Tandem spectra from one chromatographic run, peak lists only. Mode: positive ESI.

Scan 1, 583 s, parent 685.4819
1. 175.129 = 999
2. 389.251 = 980
3. 467.299 = 763
4. 447.297 = 739
5. 438.285 = 645
6. 621.421 = 577
7. 186.124 = 552
8. 563.383 = 534
9. 117.092 = 465
10. 505.339 = 459
11. 371.239 = 447
12. 313.197 = 440
13. 331.209 = 428
14. 679.457 = 416
15. 583.392 = 410
16. 603.413 = 391
17. 506.337 = 360
18. 147.020 = 341

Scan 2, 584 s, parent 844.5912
1. 844.595 = 999
2. 173.155 = 151
3. 231.195 = 128
4. 814.573 = 94
5. 115.111 = 86
6. 841.915 = 71
7. 815.074 = 67
8. 429.277 = 64
9. 117.091 = 60
10. 842.254 = 57
11. 214.153 = 51
12. 371.241 = 49
13. 174.157 = 45
14. 841.560 = 43
15. 485.350 = 41
16. 233.175 = 40
17. 841.599 = 35
18. 842.985 = 34

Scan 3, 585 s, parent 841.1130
1. 173.153 = 999
2. 115.112 = 466
3. 117.092 = 441
4. 231.195 = 376
5. 185.133 = 243
6. 233.175 = 228
7. 214.155 = 184
8. 175.133 = 174
9. 243.175 = 171
10. 371.242 = 170
11. 347.278 = 170
12. 487.322 = 148
13. 485.340 = 137
14. 429.285 = 137
15. 289.237 = 125
16. 369.261 = 124
17. 427.304 = 114
18. 313.196 = 106

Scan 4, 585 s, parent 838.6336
1. 173.154 = 999
2. 231.196 = 390
3. 117.091 = 331
4. 115.112 = 277
5. 233.176 = 186
6. 429.280 = 131
7. 175.133 = 128
8. 174.157 = 113
9. 371.240 = 105
10. 737.501 = 96
11. 115.075 = 86
12. 445.321 = 81
13. 289.236 = 78
14. 369.258 = 75
15. 347.277 = 73
16. 159.137 = 72
17. 487.324 = 69
18. 311.218 = 68

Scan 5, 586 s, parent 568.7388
1. 173.152 = 999
2. 253.925 = 666
3. 387.271 = 655
4. 255.158 = 643
5. 282.278 = 643
6. 564.367 = 632
7. 311.223 = 609
8. 563.386 = 551
9. 408.267 = 505
10. 447.294 = 494
11. 197.156 = 482
12. 387.243 = 482
13. 467.840 = 448
14. 553.911 = 425

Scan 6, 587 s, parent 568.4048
1. 173.154 = 999
2. 371.240 = 682
3. 563.380 = 546
4. 311.219 = 416
5. 117.091 = 410
6. 226.951 = 391
7. 427.307 = 391
8. 447.289 = 385
9. 389.249 = 341
10. 369.263 = 316
11. 135.105 = 304
12. 310.305 = 298

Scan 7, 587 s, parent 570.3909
1. 570.391 = 999
2. 173.151 = 85
3. 564.374 = 54
4. 387.268 = 42
5. 115.113 = 41
6. 372.245 = 39
7. 329.227 = 39
8. 554.368 = 38
9. 487.320 = 37

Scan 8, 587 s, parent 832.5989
1. 173.154 = 999
2. 117.092 = 540
3. 115.112 = 424
4. 231.194 = 270
5. 233.173 = 206
6. 429.281 = 198
7. 371.244 = 185
8. 115.072 = 175
9. 487.332 = 162
10. 255.154 = 151
11. 175.134 = 143
12. 369.266 = 129
13. 99.081 = 125
14. 291.218 = 119
15. 617.426 = 116
16. 387.268 = 112
17. 544.377 = 110
18. 116.116 = 107

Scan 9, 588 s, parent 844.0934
1. 844.093 = 999
2. 173.154 = 73
3. 115.112 = 30
4. 231.195 = 28
5. 214.155 = 27
6. 185.134 = 20
7. 117.091 = 16
8. 429.281 = 15
9. 371.241 = 15
10. 369.260 = 12
11. 311.219 = 12
12. 841.612 = 12
13. 487.323 = 11
14. 289.237 = 10
15. 174.157 = 9
16. 347.280 = 9
17. 445.313 = 9
18. 485.345 = 9

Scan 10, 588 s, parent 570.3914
1. 570.391 = 999
2. 429.286 = 106
3. 173.152 = 95
4. 369.261 = 80
5. 231.195 = 72
6. 371.233 = 54
7. 447.292 = 49
8. 563.378 = 48
9. 311.217 = 44
10. 115.111 = 43
11. 427.302 = 41
12. 485.344 = 36
13. 437.296 = 34

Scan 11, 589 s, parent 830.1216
1. 173.154 = 999
2. 115.112 = 535
3. 175.132 = 383
4. 231.195 = 334
5. 233.174 = 290
6. 289.236 = 269
7. 445.312 = 233
8. 543.382 = 223
9. 117.091 = 209
10. 371.239 = 166
11. 485.342 = 162
12. 174.155 = 154
13. 429.279 = 144
14. 487.330 = 144
15. 387.274 = 140
16. 541.953 = 113
17. 602.433 = 113
18. 232.197 = 109

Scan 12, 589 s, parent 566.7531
1. 445.307 = 999
2. 173.152 = 788
3. 115.112 = 748
4. 387.272 = 741
5. 429.278 = 720
6. 485.344 = 639
7. 371.239 = 625
8. 543.392 = 571
9. 369.260 = 550
10. 563.382 = 544
11. 437.302 = 517
12. 545.357 = 510
13. 117.090 = 496
14. 311.218 = 442
15. 503.343 = 428
16. 564.384 = 428
17. 331.207 = 421

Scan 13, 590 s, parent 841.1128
1. 173.154 = 999
2. 115.112 = 372
3. 231.195 = 310
4. 117.091 = 204
5. 214.154 = 175
6. 185.134 = 175
7. 429.281 = 152
8. 371.239 = 139
9. 233.174 = 127
10. 175.133 = 110
11. 369.262 = 91
12. 289.236 = 89
13. 487.324 = 85
14. 243.175 = 80
15. 174.156 = 79
16. 311.218 = 73
17. 427.302 = 70
18. 387.271 = 67

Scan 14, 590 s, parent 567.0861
1. 173.153 = 999
2. 369.264 = 487
3. 371.242 = 414
4. 311.218 = 343
5. 563.370 = 293
6. 429.282 = 284
7. 115.111 = 267
8. 175.131 = 222
9. 174.155 = 220
10. 387.269 = 220
11. 564.382 = 211
12. 428.308 = 208
13. 505.327 = 197
14. 231.195 = 186

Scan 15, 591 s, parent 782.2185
1. 621.417 = 999
2. 679.456 = 741
3. 438.286 = 679
4. 554.380 = 659
5. 87.044 = 628
6. 447.286 = 616
7. 496.830 = 578
8. 380.754 = 572
9. 467.305 = 540
10. 409.267 = 534
11. 389.250 = 496
12. 505.335 = 490
13. 496.334 = 471
14. 145.085 = 452
15. 342.220 = 446
16. 176.137 = 421
17. 583.897 = 421
18. 737.498 = 421

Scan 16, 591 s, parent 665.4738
1. 117.094 = 999
2. 371.239 = 760
3. 115.113 = 695
4. 173.152 = 684
5. 233.178 = 684
6. 663.422 = 630
7. 613.406 = 597
8. 175.131 = 565
9. 429.281 = 554
10. 87.043 = 543
11. 485.349 = 543
12. 231.197 = 532
13. 505.325 = 532
14. 317.882 = 521
15. 621.419 = 510
16. 389.253 = 478
17. 255.156 = 467
18. 555.411 = 467

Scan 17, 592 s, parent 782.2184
1. 438.288 = 999
2. 563.375 = 938
3. 117.092 = 878
4. 505.332 = 825
5. 680.467 = 817
6. 447.290 = 721
7. 554.371 = 712
8. 233.174 = 660
9. 737.501 = 652
10. 525.859 = 625
11. 699.476 = 625
12. 496.327 = 617
13. 621.425 = 608
14. 679.459 = 608
15. 778.528 = 608
16. 87.045 = 582
17. 496.823 = 582
18. 175.134 = 573

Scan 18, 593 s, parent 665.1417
1. 173.153 = 999
2. 115.113 = 460
3. 174.155 = 433
4. 621.415 = 406
5. 612.421 = 386
6. 117.094 = 380
7. 314.200 = 346
8. 496.334 = 340
9. 516.344 = 340
10. 389.250 = 333
11. 447.298 = 333
12. 487.326 = 326
13. 283.273 = 320
14. 313.203 = 320
15. 137.098 = 300
16. 641.447 = 280
17. 609.741 = 273
18. 108.086 = 266

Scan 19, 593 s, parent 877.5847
1. 843.591 = 999
2. 844.094 = 766
3. 844.591 = 466
4. 845.094 = 238
5. 873.623 = 149
6. 845.592 = 90
7. 621.419 = 88
8. 874.109 = 84
9. 389.249 = 83
10. 583.392 = 81
11. 233.173 = 77
12. 622.414 = 77
13. 844.419 = 74
14. 117.090 = 73
15. 873.124 = 69
16. 505.341 = 64
17. 496.331 = 61
18. 400.259 = 60

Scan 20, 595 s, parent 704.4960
1. 87.046 = 999
2. 505.331 = 786
3. 233.175 = 768
4. 409.265 = 647
5. 591.373 = 647
6. 371.242 = 601
7. 680.466 = 537
8. 438.288 = 527
9. 563.370 = 527
10. 261.171 = 518
11. 179.070 = 462
12. 389.258 = 462
13. 662.451 = 453
14. 447.293 = 435
15. 117.091 = 426
16. 410.262 = 426
17. 553.353 = 426
18. 368.957 = 407

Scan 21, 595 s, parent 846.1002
1. 843.592 = 999
2. 844.093 = 974
3. 844.595 = 463

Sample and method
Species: Homo sapiens
MS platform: maXis
Preparation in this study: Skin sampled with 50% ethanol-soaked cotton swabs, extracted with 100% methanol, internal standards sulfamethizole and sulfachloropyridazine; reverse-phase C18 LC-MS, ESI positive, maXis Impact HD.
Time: lab visit
Side: Left
Material: axilla skin swab
Treatment: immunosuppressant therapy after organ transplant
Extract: methanol 100%
Method: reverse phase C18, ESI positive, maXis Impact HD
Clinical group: transplant recipients, chronic illness
Data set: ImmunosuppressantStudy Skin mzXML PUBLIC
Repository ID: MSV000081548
